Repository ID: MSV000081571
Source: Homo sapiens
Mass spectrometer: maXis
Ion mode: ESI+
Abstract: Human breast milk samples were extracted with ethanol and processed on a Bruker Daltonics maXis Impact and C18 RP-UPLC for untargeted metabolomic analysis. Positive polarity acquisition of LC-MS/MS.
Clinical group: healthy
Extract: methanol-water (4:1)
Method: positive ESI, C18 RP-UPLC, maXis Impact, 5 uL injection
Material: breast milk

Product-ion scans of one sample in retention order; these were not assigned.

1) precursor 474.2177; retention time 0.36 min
132.101 999
86.096 261
163.059 116
132.075 116
145.051 81
133.104 37
97.029 37
365.117 24

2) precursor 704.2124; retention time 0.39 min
365.105 999
362.096 316
163.060 114
366.108 59
325.112 50
145.049 46
353.090 42
272.065 32
363.098 24
204.086 21

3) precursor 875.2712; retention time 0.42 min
362.096 999
533.152 115
363.098 92
533.657 67
353.092 47

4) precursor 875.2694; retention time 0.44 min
362.096 999
533.153 133
363.100 74
533.655 50
353.090 28
364.097 25

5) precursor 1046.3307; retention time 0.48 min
362.097 999
533.154 385
533.656 172
365.105 138
534.159 97
363.099 81
325.113 68
163.060 61
534.654 23
281.068 21

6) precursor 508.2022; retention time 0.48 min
120.081 999
166.085 717
167.088 125
121.082 123
365.105 60
149.061 59
138.055 41
85.029 36
131.056 33
163.055 32
150.069 28
145.046 27
305.090 26
279.046 22
346.248 21

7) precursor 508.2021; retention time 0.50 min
120.081 999
166.086 667
365.107 169
149.058 106
121.081 87
145.047 60
131.052 52
264.069 49
167.089 48
279.038 42
186.077 39
168.067 35
94.111 32
147.048 31
168.095 30
97.028 26
99.043 25
232.080 24
325.128 23
344.984 23
204.082 20

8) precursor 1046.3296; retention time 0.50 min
362.097 999
533.155 443
365.106 152
533.658 141
363.101 104
534.157 94
163.059 57
343.125 48
325.113 45
364.098 27
360.149 21

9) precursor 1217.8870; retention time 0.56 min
362.098 999
533.155 965
533.657 448
365.102 191
534.160 143
363.096 95
360.154 84
366.135 64
534.657 56
704.217 52
204.089 51
325.112 49
704.704 49
343.120 49
364.090 47
876.294 44
877.304 38
535.154 37
705.723 34
705.219 34
353.093 31
163.061 28

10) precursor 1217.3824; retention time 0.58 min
362.096 999
533.155 798
533.656 488
534.159 180
704.209 165
365.108 160
363.098 109
876.297 98
204.087 78
163.060 77
366.141 63
343.122 61
705.211 54
325.115 51
534.661 48
168.063 38
366.113 37
512.208 34
344.131 26
364.086 25
702.251 23

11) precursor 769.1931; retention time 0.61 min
483.100 999
427.077 680
603.147 467
279.039 337
321.047 333
261.029 270
622.026 219
393.069 182
484.108 169
365.097 139
367.056 128
430.071 106
366.113 105
280.042 100
485.118 90
623.030 79
354.119 76
324.029 73
201.054 72
604.152 71
382.102 65
603.246 64

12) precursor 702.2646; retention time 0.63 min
362.097 999
163.060 360
353.091 185
365.105 162
145.048 129
325.113 121
272.063 113
363.101 75
263.060 59
343.121 45
281.070 44
326.113 27
127.038 25
200.045 24
344.081 21

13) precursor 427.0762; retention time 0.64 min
279.037 999
261.030 550
171.000 234
219.018 151
203.025 137
237.028 134
191.034 122
207.012 101
321.045 92
195.020 88
161.012 75
185.013 74
189.008 68
158.997 59
152.988 57
97.027 56
255.036 55
197.987 54
194.995 50
254.911 50
307.035 48
200.040 48

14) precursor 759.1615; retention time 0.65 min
483.103 999
321.048 738
279.038 500
603.143 390
417.047 348
435.064 334
484.101 228
261.028 208
485.101 179
436.061 136
419.045 118
604.148 108
437.056 106
322.053 106
418.047 90
280.043 84
362.100 77
297.046 68
418.970 68
455.527 65
393.063 63
191.043 57

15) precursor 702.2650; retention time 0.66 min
362.097 999
163.060 320
353.089 179
365.105 162
145.049 124
325.113 101
281.071 94
272.065 73
363.101 63
332.090 41
127.039 31
344.084 29
200.045 28
191.035 27
263.066 26
343.123 23
533.153 21
360.151 20

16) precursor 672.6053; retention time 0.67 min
362.097 999
272.062 491
353.089 390
191.040 308
263.056 280
281.070 229
321.052 156
365.105 141
182.034 122
363.097 99
270.033 97
200.044 96
622.029 95
363.063 86
264.071 82
251.059 75
388.475 72
282.075 71
393.079 67
344.085 63
203.049 61
363.000 61

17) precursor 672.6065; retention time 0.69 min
362.095 999
263.057 320
191.036 273
200.044 272
272.065 258
281.066 257
363.092 209
353.092 183
321.049 139
365.110 118
261.024 93
161.025 89
280.039 83
279.037 76
182.027 73
344.092 73
355.082 72
381.082 71
209.047 67
237.027 66
622.009 66
394.076 61

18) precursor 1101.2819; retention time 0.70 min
603.144 999
759.164 379
761.156 281
435.056 262
483.097 245
365.104 226
723.189 154
604.149 125
484.116 111
417.066 110
437.060 110
760.177 97
419.038 76
418.042 65
543.118 61
589.065 59
663.167 59
604.209 55
605.145 53
798.562 51
450.528 51
329.040 49

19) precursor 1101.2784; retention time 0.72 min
603.144 999
759.163 429
483.108 271
365.106 227
435.062 224
761.154 212
604.147 170
417.047 150
723.185 125
418.048 114
760.159 106
279.050 78
366.117 75
663.163 72
484.101 64
297.038 62
571.599 61
724.194 61
725.182 61
497.044 56
437.066 55
321.049 54

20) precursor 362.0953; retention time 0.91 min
191.038 999
219.017 819
261.029 804
321.055 675
182.031 553
177.003 522
201.007 459
279.043 418
193.099 385
153.030 365
305.080 365
162.982 327
297.056 327
155.033 325
167.020 309
124.988 304
131.016 297
145.049 297
221.092 297
288.981 292
91.040 281
118.980 261

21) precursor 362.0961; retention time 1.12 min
97.029 999
347.095 538
149.029 500
235.916 495
358.232 487
191.037 448
279.051 440
152.989 423
103.006 418
150.997 410
336.942 401
359.154 397
288.942 371
237.035 363
243.058 359
85.028 341
109.029 341

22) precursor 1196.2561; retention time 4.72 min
1143.655 999
311.196 556
1144.656 538
552.316 521
298.174 505
572.329 499
280.165 499
255.170 496
862.481 496
426.235 459
572.828 444
227.174 430
453.243 354
226.118 347
205.118 344
352.221 340
169.133 337
197.129 323
183.148 321
436.239 311
785.443 297
211.144 280

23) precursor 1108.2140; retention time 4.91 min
345.177 999
226.118 781
436.252 353
780.424 264
183.145 249
555.313 216
328.164 142
598.306 136
327.166 135
346.180 129
323.170 108
470.244 107
781.424 107
408.253 86
211.140 84
697.383 82
305.156 82
1016.333 79
197.131 71
198.119 67
518.486 66
365.103 64

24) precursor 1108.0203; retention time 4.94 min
345.179 999
226.117 525
436.254 398
346.180 172
780.426 145
598.301 131
408.270 115
555.315 113
617.375 107
437.262 104
781.438 102
211.144 94
183.151 88
894.486 84
419.221 82
227.120 76
323.177 76
328.163 76
470.238 74
339.189 66
342.186 66
1015.578 65

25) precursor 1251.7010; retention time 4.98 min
438.233 999
439.237 269
323.174 263
226.118 256
511.278 144
211.143 111
436.253 108
598.326 106
305.157 100
422.240 95
762.422 93
212.140 80
227.119 73
549.321 71
388.169 71
507.219 70
1133.642 67
470.241 66
1060.621 65
309.155 65
234.058 64
341.179 64

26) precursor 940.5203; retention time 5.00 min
226.118 999
183.149 440
323.168 307
511.293 280
211.147 273
598.297 230
436.253 221
110.073 218
354.178 200
470.235 189
198.124 183
252.107 177
242.151 160
268.130 147
507.224 145
356.193 140
606.369 140
217.130 138
227.116 134
226.153 134
697.383 131
509.310 126

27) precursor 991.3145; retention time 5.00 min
226.119 999
211.144 554
624.373 450
183.149 443
354.178 388
436.248 355
640.371 337
323.168 323
509.298 241
325.186 238
511.289 224
227.119 221
533.311 206
171.112 205
309.159 192
552.309 182
421.277 179
596.384 175
614.298 174
184.153 167
640.878 167
448.231 158

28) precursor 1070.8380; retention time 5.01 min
226.119 999
211.145 699
436.255 520
183.148 498
323.170 440
640.380 412
507.223 350
624.364 308
327.165 302
511.283 285
110.070 272
641.381 245
889.516 220
862.480 198
354.183 192
280.163 186
753.431 186
453.248 185
227.123 170
212.143 170
129.101 167
101.072 167

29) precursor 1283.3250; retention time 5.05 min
226.117 999
436.257 556
211.143 412
183.148 339
624.374 332
1059.621 329
511.287 323
598.303 305
257.127 266
226.156 261
327.168 258
640.381 233
323.170 228
408.259 223
1016.831 211
356.194 204
470.247 201
309.156 200
1189.911 195
437.260 186
453.246 181
1060.625 180

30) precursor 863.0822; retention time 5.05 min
226.117 999
211.145 620
183.152 546
640.372 436
110.072 365
354.178 329
198.123 323
217.133 295
212.143 266
753.445 260
327.169 240
339.202 229
252.108 228
129.101 217
574.828 210
181.098 208
169.133 201
325.189 193
323.169 185
199.108 182
226.155 180
507.221 170

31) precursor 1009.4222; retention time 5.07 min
226.117 999
183.148 479
211.144 373
323.172 307
341.182 280
436.257 262
198.122 229
511.288 210
327.170 196
640.370 189
624.366 177
598.302 173
354.178 159
533.305 155
110.072 137
507.228 137
257.123 136
697.372 135
342.182 131
217.136 114
339.203 110
946.536 109

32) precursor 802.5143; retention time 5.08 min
226.118 999
211.144 458
183.149 431
354.174 265
640.382 245
233.128 241
169.131 226
640.883 216
198.121 215
217.132 212
507.226 212
753.435 205
212.137 203
583.832 193
436.252 193
245.126 192
101.069 190
227.121 190
509.307 181
226.156 179
448.235 165
453.257 161

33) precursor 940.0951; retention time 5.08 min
226.118 999
183.147 465
354.176 349
323.174 255
507.221 233
211.143 224
436.249 219
598.310 218
624.369 212
226.155 193
511.285 182
697.366 182
640.888 174
640.370 167
198.123 166
110.072 163
583.838 159
325.184 155
862.479 138
252.106 132
729.386 128
227.120 115

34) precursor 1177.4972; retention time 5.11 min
226.118 999
341.180 622
436.255 403
323.171 400
115.085 290
342.189 282
624.374 279
227.122 245
183.149 244
470.246 243
598.303 221
257.127 205
640.371 201
198.126 195
408.267 188
211.146 157
230.114 154
1016.099 150
1059.623 148
625.372 146
905.484 144
309.153 141

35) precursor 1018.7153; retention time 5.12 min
226.117 999
211.143 366
183.151 353
217.132 335
624.367 235
197.127 215
354.180 214
323.173 200
511.290 197
753.432 196
198.122 195
487.253 174
260.107 162
339.207 151
697.363 151
169.137 135
199.107 131
470.238 129
359.206 127
889.500 122
421.283 120
467.263 120

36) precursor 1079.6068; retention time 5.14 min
226.118 999
183.148 746
211.142 443
323.169 408
203.121 360
470.243 281
436.255 267
511.283 265
862.478 260
598.305 260
169.133 246
493.277 245
624.366 237
354.175 234
226.153 199
198.125 193
242.149 188
197.130 182
110.069 171
115.086 169
187.145 169
474.261 167

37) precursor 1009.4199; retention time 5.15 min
226.118 999
183.150 499
436.260 401
110.069 307
624.368 268
598.302 250
323.172 226
211.140 194
470.239 185
511.287 183
198.119 179
341.181 177
212.144 146
625.372 140
294.175 140
167.084 139
257.127 135
697.362 134
298.174 131
924.491 130
342.197 126
217.140 122

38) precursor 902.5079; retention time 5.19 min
226.120 999
624.376 414
183.150 414
323.173 394
203.121 377
211.145 375
115.085 303
155.119 232
327.166 225
354.176 214
525.331 204
129.101 197
598.299 181
198.128 174
436.258 169
729.407 165
110.071 160
507.213 157
511.287 150
453.239 142
408.253 138
396.219 136

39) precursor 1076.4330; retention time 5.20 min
226.119 999
183.148 495
211.145 411
624.373 312
323.175 288
327.167 276
212.145 252
226.153 240
640.385 225
436.254 211
339.200 208
408.255 204
354.174 178
309.157 175
493.284 166
511.283 166
452.287 165
663.416 163
453.256 161
905.492 161
572.333 158
640.880 157

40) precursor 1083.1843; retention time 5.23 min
226.117 999
268.129 442
436.257 416
183.150 370
211.145 335
381.212 306
399.220 289
286.138 280
624.370 265
323.172 227
227.123 222
598.297 218
511.284 213
327.165 187
198.124 180
169.132 164
354.176 161
453.249 155
226.157 152
426.233 151
324.225 150
197.129 144

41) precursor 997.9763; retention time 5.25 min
226.118 999
183.149 721
286.139 525
268.129 468
624.370 440
323.170 416
436.252 346
381.214 332
211.145 291
399.225 287
212.142 266
354.179 255
327.164 251
396.225 214
697.373 208
227.122 197
185.091 195
507.229 195
408.262 188
324.172 181
217.135 171
511.291 168

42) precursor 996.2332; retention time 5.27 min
226.118 999
183.148 445
624.374 410
286.145 313
598.306 277
327.167 271
211.146 225
198.128 220
268.130 198
453.245 193
323.169 192
169.131 186
436.255 181
470.236 178
354.180 171
408.230 170
381.213 161
625.370 159
115.085 157
408.260 156
205.117 155
511.288 144

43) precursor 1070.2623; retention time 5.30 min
226.117 999
323.171 511
183.149 469
436.252 415
640.376 358
697.367 322
598.298 304
354.183 281
169.136 274
511.284 265
625.371 264
110.069 260
507.228 224
198.124 216
327.160 216
624.368 206
280.166 203
115.088 199
197.130 197
663.405 191
730.411 181
946.541 181

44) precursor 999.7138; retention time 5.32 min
226.119 999
183.147 576
211.143 359
354.174 345
323.169 300
198.133 255
399.221 254
286.134 221
436.257 204
466.253 200
169.133 191
185.089 188
227.118 185
268.128 173
507.217 172
648.448 168
697.375 167
327.168 159
325.190 155
550.338 147
721.422 147
115.089 146

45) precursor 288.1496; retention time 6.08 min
265.133 999
247.122 550
229.110 221
211.100 194
165.000 136
248.127 118
267.143 101
230.112 73
184.991 68
188.143 68
215.138 66
266.138 65
100.969 64
149.008 63
109.097 61
213.102 61
176.977 59
169.046 57
148.957 56
212.096 54
240.126 54
145.987 54

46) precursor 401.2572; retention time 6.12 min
265.131 999
247.120 591
211.100 127
229.109 94
266.134 62
283.142 57
249.159 49
248.122 45
267.128 37
373.048 26
176.024 26
271.974 25
264.979 23
168.876 23
182.046 23
346.878 22
355.960 22
199.022 22
229.921 21
353.107 21
192.019 20

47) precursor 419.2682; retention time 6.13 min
265.132 999
247.122 742
211.099 223
229.111 223
266.135 121
283.140 98
417.246 62
284.147 51
248.129 51
307.154 48
270.130 45
343.077 44
230.114 39
98.978 39
246.989 36
241.119 36
176.970 35
158.997 34
262.024 34
265.098 32
276.913 32
413.085 31

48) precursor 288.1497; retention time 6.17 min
247.121 999
265.132 824
283.141 263
211.101 171
229.110 157
248.125 150
284.144 138
190.960 92
266.131 83
239.991 79
167.017 74
139.998 72
245.062 71
118.992 67
234.027 67
283.189 65
267.155 63
169.053 57
265.090 57
135.007 55
146.002 55
212.870 54

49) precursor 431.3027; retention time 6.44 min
223.050 999
349.188 793
275.152 709
331.178 558
293.165 486
203.110 396
167.023 396
149.012 339
294.195 295
131.001 258
239.129 207
112.029 202
257.209 179
257.138 143
350.192 130
294.698 98
276.152 93
183.174 91
258.145 78
240.143 69
224.051 68
332.174 60

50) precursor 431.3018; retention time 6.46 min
275.152 999
331.178 595
167.023 550
223.046 544
149.009 428
349.187 408
294.194 318
203.112 258
293.160 235
112.027 229
131.001 207
239.130 200
257.143 160
332.183 135
224.052 103
294.691 92
276.154 90
257.213 86
183.170 86
241.056 86
132.003 79
350.195 76

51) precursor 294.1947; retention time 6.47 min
275.153 999
149.012 541
167.020 406
239.131 322
223.048 312
131.002 220
257.138 214
112.993 158
258.150 141
185.039 116
95.084 101
276.157 99
277.157 99
98.981 91
117.071 90
240.136 89
255.132 87
82.984 82
214.942 71
141.024 68
147.119 68
275.292 68

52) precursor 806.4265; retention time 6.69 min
560.335 999
341.305 799
561.339 212
590.346 204
342.309 187
542.320 165
770.405 117
220.040 116
544.324 111
294.070 98
339.280 90
802.531 88
454.507 82
492.395 74
591.355 74
152.082 73
170.081 71
572.344 70
122.058 69
582.005 66
270.025 64
343.310 64

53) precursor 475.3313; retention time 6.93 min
275.152 999
293.163 531
257.142 274
239.132 165
276.157 162
294.162 51
311.174 45
457.317 37
277.152 27
439.307 25

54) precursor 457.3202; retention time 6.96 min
275.152 999
293.163 408
257.141 222
239.130 160
276.156 89
294.167 62
258.144 52
277.185 48
311.171 45

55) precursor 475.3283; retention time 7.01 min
275.152 999
293.163 408
257.142 276
276.155 187
239.133 149
294.166 89
457.328 68
311.181 39
280.085 38
200.045 33
188.943 32
403.032 31
270.987 31
319.224 31
177.017 29
291.906 28
342.938 27
231.019 27
413.001 27
239.172 26
295.172 26
312.179 25

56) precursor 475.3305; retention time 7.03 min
275.152 999
293.165 345
257.141 202
276.155 147
239.133 70
294.167 60
311.186 51
255.096 42
457.322 39
277.163 37
269.055 25
245.183 24
267.201 24
119.086 24
259.146 24
167.030 23
194.931 23
195.001 23
265.027 23
257.845 22
176.029 22
335.088 22

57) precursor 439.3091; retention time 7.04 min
275.155 999
293.164 389
257.141 178
239.129 152
311.174 101
276.157 89
258.143 62
307.160 39
201.188 33
273.140 32
167.025 27
257.085 25
123.117 24
437.190 24
199.893 23
221.004 23
313.168 23
158.940 23
349.134 22
229.193 22
319.048 21
269.172 21

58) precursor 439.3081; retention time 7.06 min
275.151 999
293.162 586
257.140 243
239.133 175
276.152 126
258.143 95
311.174 80
240.136 69
294.166 67
141.073 65
189.009 54
191.971 48
333.167 46
261.132 42
267.030 41
174.046 39
193.015 38
197.064 38
388.791 38
390.092 36
419.184 35
267.302 34

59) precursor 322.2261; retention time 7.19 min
303.183 999
149.011 419
167.023 418
131.001 338
304.187 250
267.163 240
285.172 230
112.992 144
299.131 128
283.155 110
279.103 106
134.999 104
285.246 101
301.170 83
229.214 81
265.145 79
223.048 79
277.086 72
286.177 72
185.030 71
224.050 67
307.174 66

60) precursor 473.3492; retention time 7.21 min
303.184 999
223.048 874
359.209 789
217.126 657
322.225 496
377.219 383
167.021 302
285.175 293
131.000 267
149.013 264
322.728 257
304.189 210
267.163 188
321.194 173
360.214 166
285.241 129
112.027 129
378.223 106
341.202 69
109.100 67
224.050 62
191.021 62
